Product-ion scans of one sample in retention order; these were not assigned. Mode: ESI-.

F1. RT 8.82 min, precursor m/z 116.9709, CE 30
> (99.924, 100)
> (79.616, 51)
> (70.321, 41)

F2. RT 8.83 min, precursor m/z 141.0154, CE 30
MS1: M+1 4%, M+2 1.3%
> (119.500, 100)
> (115.393, 80)

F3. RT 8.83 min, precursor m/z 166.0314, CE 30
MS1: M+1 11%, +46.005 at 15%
> (115.386, 100)
> (96.654, 91)

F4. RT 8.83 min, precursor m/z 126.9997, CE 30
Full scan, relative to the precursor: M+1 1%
> (78.872, 87)
> (76.460, 100)

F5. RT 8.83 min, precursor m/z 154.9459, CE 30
> (154.946, 100)
> (106.854, 1)
> (83.915, 1)
> (73.978, 1)
> (73.028, 2)
> (72.991, 12)

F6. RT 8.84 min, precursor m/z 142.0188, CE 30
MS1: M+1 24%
> (96.018, 100)
> (77.155, 91)

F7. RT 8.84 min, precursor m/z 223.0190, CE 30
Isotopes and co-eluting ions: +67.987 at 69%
> (141.015, 100)
> (99.005, 5)

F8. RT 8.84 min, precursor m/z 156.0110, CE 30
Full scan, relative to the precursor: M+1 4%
> (156.011, 100)
> (92.049, 47)
> (79.979, 4)

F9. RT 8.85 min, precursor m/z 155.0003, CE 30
> (126.724, 10)
> (97.316, 10)
> (73.028, 13)
> (72.992, 100)

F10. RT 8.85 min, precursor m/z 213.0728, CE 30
> (157.014, 15)
> (156.011, 9)
> (149.115, 100)
> (148.112, 7)
> (147.099, 52)
> (142.003, 21)
> (141.000, 14)
> (137.046, 11)
> (136.042, 13)
> (93.052, 21)
> (92.049, 16)

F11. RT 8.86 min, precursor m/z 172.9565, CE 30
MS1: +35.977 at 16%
> (172.956, 19)
> (154.946, 100)

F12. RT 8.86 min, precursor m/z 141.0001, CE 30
> (129.377, 94)
> (101.686, 100)
> (76.418, 79)

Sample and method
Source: Homo sapiens
MS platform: Thermo Q Exactive Plus Orbitrap
Preparation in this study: 20 uL jejunum supernatant, biphasic liquid-liquid extraction; HILIC and CSH LC-MS/MS in positive and negative modes on Q Exactive Plus; MS-DIAL processing.
Method: CSH, negative mode
Material: jejunum lumen supernatant
Time: time point 7
This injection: factor: Time point 7
Dataset: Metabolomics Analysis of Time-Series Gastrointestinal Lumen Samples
